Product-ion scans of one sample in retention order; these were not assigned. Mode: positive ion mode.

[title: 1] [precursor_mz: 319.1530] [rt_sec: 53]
84.083, 4
102.054, 4
130.065, 3
141.065, 3
151.073, 100
152.075, 9
162.081, 3
170.071, 3
188.069, 3
190.072, 13
205.083, 5
207.100, 4
223.094, 46
224.094, 6
301.117, 3

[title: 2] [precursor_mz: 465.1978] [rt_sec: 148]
136.075, 4
152.054, 4
187.108, 4
271.117, 4
405.175, 9
447.185, 15
465.194, 100

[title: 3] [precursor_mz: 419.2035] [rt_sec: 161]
99.044, 3
116.071, 3
151.073, 26
152.076, 3
177.087, 7
189.088, 100
190.091, 11
191.104, 5
207.099, 6
215.104, 12
216.108, 3
247.132, 8
249.110, 4
267.117, 4
273.148, 2
285.147, 9
287.126, 4
303.155, 3
305.137, 15
306.140, 4
345.168, 3
401.190, 6

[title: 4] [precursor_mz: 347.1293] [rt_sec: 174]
84.077, 6
86.094, 12
110.074, 10
111.056, 6
144.100, 5
187.144, 23
189.088, 100
190.093, 7
191.104, 6
249.117, 9

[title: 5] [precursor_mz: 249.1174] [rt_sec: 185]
100.991, 38
119.003, 13
126.044, 12
139.051, 34
145.017, 92
148.057, 10
150.129, 13
152.060, 11
161.065, 57
163.029, 50
174.072, 9
181.039, 10
183.078, 25
189.043, 96
190.050, 7
196.084, 8
205.091, 34
207.055, 50
227.104, 40
233.069, 100
234.074, 8
249.117, 35

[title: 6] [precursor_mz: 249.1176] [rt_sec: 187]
93.058, 14
100.991, 23
119.003, 10
126.044, 8
139.054, 10
143.003, 12
145.018, 65
146.023, 7
150.128, 100
151.131, 11
161.065, 43
163.027, 49
174.074, 12
181.041, 11
183.077, 21
189.044, 56
205.039, 9
205.091, 9
207.052, 44
227.103, 23
233.071, 60
249.116, 25

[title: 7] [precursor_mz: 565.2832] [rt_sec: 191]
86.098, 2
89.059, 6
120.082, 4
129.102, 4
133.086, 3
156.079, 2
177.111, 5
185.053, 2
187.106, 3
193.066, 2
195.065, 7
201.122, 2
215.140, 2
219.077, 3
258.109, 2
263.109, 3
287.142, 2
406.100, 2
527.265, 14
529.269, 2
547.265, 5
565.283, 100

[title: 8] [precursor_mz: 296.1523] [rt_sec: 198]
89.062, 27
111.041, 18
134.093, 24
145.018, 100
146.019, 19
163.026, 27
189.045, 70
190.047, 19
207.058, 38
220.108, 22
233.069, 93
234.074, 38
251.079, 43
277.100, 45
278.098, 32
294.139, 44

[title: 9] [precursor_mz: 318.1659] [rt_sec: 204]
89.060, 11
108.080, 27
159.090, 19
161.063, 13
188.071, 52
189.045, 12
189.075, 13
191.106, 14
196.093, 24
226.074, 12
227.058, 11
233.073, 20
241.095, 16
315.657, 14
316.128, 14
316.283, 100

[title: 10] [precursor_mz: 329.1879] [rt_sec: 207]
79.056, 5
89.061, 78
90.064, 5
96.079, 6
120.080, 6
131.070, 6
133.085, 52
134.046, 5
136.074, 5
140.068, 6
144.081, 5
150.067, 8
162.062, 6
170.070, 5
174.073, 9
177.112, 11
191.105, 100
192.108, 6
210.086, 5
219.102, 28
227.061, 7
259.116, 7

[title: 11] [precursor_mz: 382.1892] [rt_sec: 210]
111.044, 11
200.100, 11
260.108, 12
303.145, 16
345.174, 10
349.185, 15
375.198, 11
379.680, 11
382.188, 100

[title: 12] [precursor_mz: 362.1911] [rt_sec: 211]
89.060, 16
111.044, 3
133.086, 9
144.076, 2
164.117, 2
170.061, 2
171.064, 2
177.114, 7
189.042, 5
190.100, 2
191.101, 2
199.094, 2
221.135, 2
232.109, 2
233.069, 6
251.078, 2
277.096, 2
337.673, 2
338.174, 2
359.683, 10
360.188, 4
362.192, 100

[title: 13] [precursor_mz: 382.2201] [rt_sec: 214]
73.029, 15
83.049, 17
87.047, 31
89.062, 40
99.044, 29
109.067, 14
111.043, 34
122.067, 29
125.062, 12
129.055, 14
133.086, 49
155.072, 20
177.114, 19
180.101, 100
181.104, 14
207.070, 14
233.072, 15
277.096, 14
341.184, 13
359.180, 16
362.199, 14
380.240, 32

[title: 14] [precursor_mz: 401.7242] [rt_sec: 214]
86.095, 25
89.061, 100
111.043, 30
120.081, 29
121.099, 28
144.078, 28
173.064, 28
177.111, 27
180.101, 33
191.103, 40
209.128, 26
230.055, 27
261.125, 27
282.124, 34
304.048, 26
347.169, 50
349.182, 80
353.184, 50
391.190, 50
399.279, 26

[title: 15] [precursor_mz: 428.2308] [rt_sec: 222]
89.059, 3
126.093, 1
133.086, 6
166.091, 1
177.115, 2
180.104, 1
189.048, 1
191.107, 2
231.116, 1
233.073, 2
255.137, 1
261.122, 1
277.097, 1
321.122, 1
403.217, 1
403.711, 2
409.171, 1
425.218, 4
425.725, 5
426.220, 4
426.724, 2
428.231, 100

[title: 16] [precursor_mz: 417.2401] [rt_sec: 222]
86.096, 9
89.061, 83
108.082, 12
129.101, 11
130.063, 10
133.086, 100
144.078, 14
168.102, 40
177.112, 45
178.119, 9
180.103, 18
187.147, 10
194.107, 38
195.087, 9
220.025, 13
249.164, 35
277.153, 17
281.139, 10
294.115, 12
295.164, 49
377.146, 12
391.197, 9

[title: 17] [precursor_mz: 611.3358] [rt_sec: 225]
142.087, 2
166.087, 3
180.102, 3
191.105, 2
301.143, 4
302.146, 3
344.173, 3
345.181, 47
346.186, 13
437.235, 2
470.266, 61
471.268, 21
472.276, 3
484.244, 4
486.260, 36
487.263, 12
488.264, 2
593.331, 2
608.318, 6
608.820, 3
609.326, 8
611.335, 100

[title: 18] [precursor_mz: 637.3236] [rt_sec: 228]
343.166, 36
344.173, 100
345.177, 23
346.179, 2
468.250, 3
469.257, 18
470.263, 6
512.239, 13
513.244, 4
633.840, 9
634.341, 8
634.843, 2
637.323, 39

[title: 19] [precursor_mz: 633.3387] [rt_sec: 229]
89.060, 3
133.086, 4
177.114, 1
217.105, 1
261.132, 2
287.144, 1
305.156, 2
343.167, 2
344.173, 6
345.177, 1
349.181, 1
393.210, 2
437.236, 2
469.257, 1
481.261, 1
512.243, 1
525.286, 1
630.329, 10
630.832, 6
631.330, 3
631.834, 1
633.338, 100

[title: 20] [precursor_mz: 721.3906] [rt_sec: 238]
89.060, 3
133.086, 4
177.111, 1
217.106, 1
261.131, 1
287.147, 1
305.156, 1
349.181, 2
393.210, 2
437.235, 2
481.263, 3
525.287, 2
526.288, 1
569.314, 1
613.341, 1
718.383, 8
718.882, 7
719.382, 3
721.390, 100

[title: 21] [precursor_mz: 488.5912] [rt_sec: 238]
87.043, 10
89.059, 9
133.086, 20
180.101, 21
189.047, 11
233.071, 18
305.160, 11
321.126, 8
345.145, 82
346.143, 16
347.159, 10
349.181, 15
393.210, 18
437.234, 31
438.239, 12
470.237, 10
474.357, 18
481.262, 28
482.263, 12
486.584, 28
486.916, 18
488.590, 100

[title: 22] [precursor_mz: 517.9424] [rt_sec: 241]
89.061, 4
133.086, 5
180.102, 3
233.069, 4
261.129, 3
277.102, 3
305.160, 5
321.124, 2
349.183, 4
375.190, 3
393.210, 6
398.343, 100
399.346, 31
400.352, 4
437.235, 10
438.245, 2
481.261, 8
482.271, 2
500.275, 3
515.936, 14
516.273, 9
517.939, 50

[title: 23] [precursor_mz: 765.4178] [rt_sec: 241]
87.045, 1
89.060, 3
131.070, 1
133.086, 5
155.072, 1
177.113, 3
261.130, 1
305.157, 1
349.182, 1
393.210, 2
437.236, 1
481.262, 2
525.290, 2
569.316, 2
570.323, 1
613.341, 1
657.371, 1
762.407, 9
762.907, 6
763.411, 3
763.909, 1
765.416, 100

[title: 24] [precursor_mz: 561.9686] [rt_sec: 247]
89.059, 20
133.086, 27
166.091, 6
177.111, 6
180.103, 12
199.095, 9
217.103, 6
233.073, 9
261.128, 6
300.186, 6
305.159, 6
349.182, 14
393.213, 17
437.235, 41
438.237, 11
481.258, 27
482.269, 6
525.290, 24
559.331, 9
559.961, 17
560.293, 21
561.967, 100

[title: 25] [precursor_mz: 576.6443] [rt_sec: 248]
89.059, 17
120.083, 4
133.086, 19
155.072, 4
177.113, 6
180.104, 12
261.134, 6
305.161, 7
349.186, 8
393.209, 7
437.237, 10
438.237, 4
456.282, 4
481.261, 21
482.262, 4
523.267, 4
525.289, 20
526.290, 5
569.310, 10
574.636, 29
574.972, 19
576.641, 100

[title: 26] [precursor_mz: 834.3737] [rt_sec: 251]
180.102, 100
181.105, 11
303.171, 2
305.187, 12
306.189, 3
530.196, 21
531.198, 6
532.199, 2

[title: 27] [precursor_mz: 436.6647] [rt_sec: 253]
126.092, 9
163.081, 4
168.104, 9
180.102, 100
181.105, 10
185.134, 4
189.093, 4
263.083, 5
269.162, 4
282.996, 5
291.103, 6
309.094, 5
315.161, 6
425.053, 7
426.052, 5

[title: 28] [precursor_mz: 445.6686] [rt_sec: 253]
83.087, 3
107.087, 3
126.092, 3
128.071, 12
147.116, 3
159.117, 3
161.096, 3
161.132, 12
168.102, 3
180.101, 13
181.105, 3
255.213, 10
273.220, 23
274.223, 4
325.157, 9
343.169, 5
344.171, 5
383.296, 3
412.321, 3
428.315, 10
430.332, 100
431.334, 23

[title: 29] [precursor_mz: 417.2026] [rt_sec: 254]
126.093, 8
136.112, 5
162.090, 10
166.087, 5
168.101, 13
176.109, 5
180.102, 57
181.103, 8
190.089, 5
204.101, 6
218.076, 5
219.092, 5
220.101, 8
232.098, 46
233.098, 6
274.109, 5
292.079, 4
292.119, 100
293.121, 16
294.127, 6
295.144, 17
417.200, 12

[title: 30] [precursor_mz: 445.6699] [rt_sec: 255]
83.086, 5
126.091, 6
128.071, 13
133.102, 3
156.102, 3
161.134, 5
180.102, 6
189.089, 6
191.103, 6
203.103, 4
210.086, 3
255.213, 8
273.226, 11
299.165, 4
301.145, 4
343.167, 10
344.172, 13
345.177, 3
383.292, 3
430.332, 100
431.337, 22
443.239, 3

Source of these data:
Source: Homo sapiens
Instrument: maXis
Preparation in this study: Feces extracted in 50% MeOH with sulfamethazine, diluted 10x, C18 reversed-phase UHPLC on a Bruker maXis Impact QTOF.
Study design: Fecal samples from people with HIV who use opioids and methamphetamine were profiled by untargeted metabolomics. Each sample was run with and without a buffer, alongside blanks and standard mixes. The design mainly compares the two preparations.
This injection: treatment: no buffer; method: C18 RP-UHPLC, Bruker maXis Impact; extract: 50% methanol; material: feces; clinical group: HIV infection with opioid and methamphetamine addiction
Study: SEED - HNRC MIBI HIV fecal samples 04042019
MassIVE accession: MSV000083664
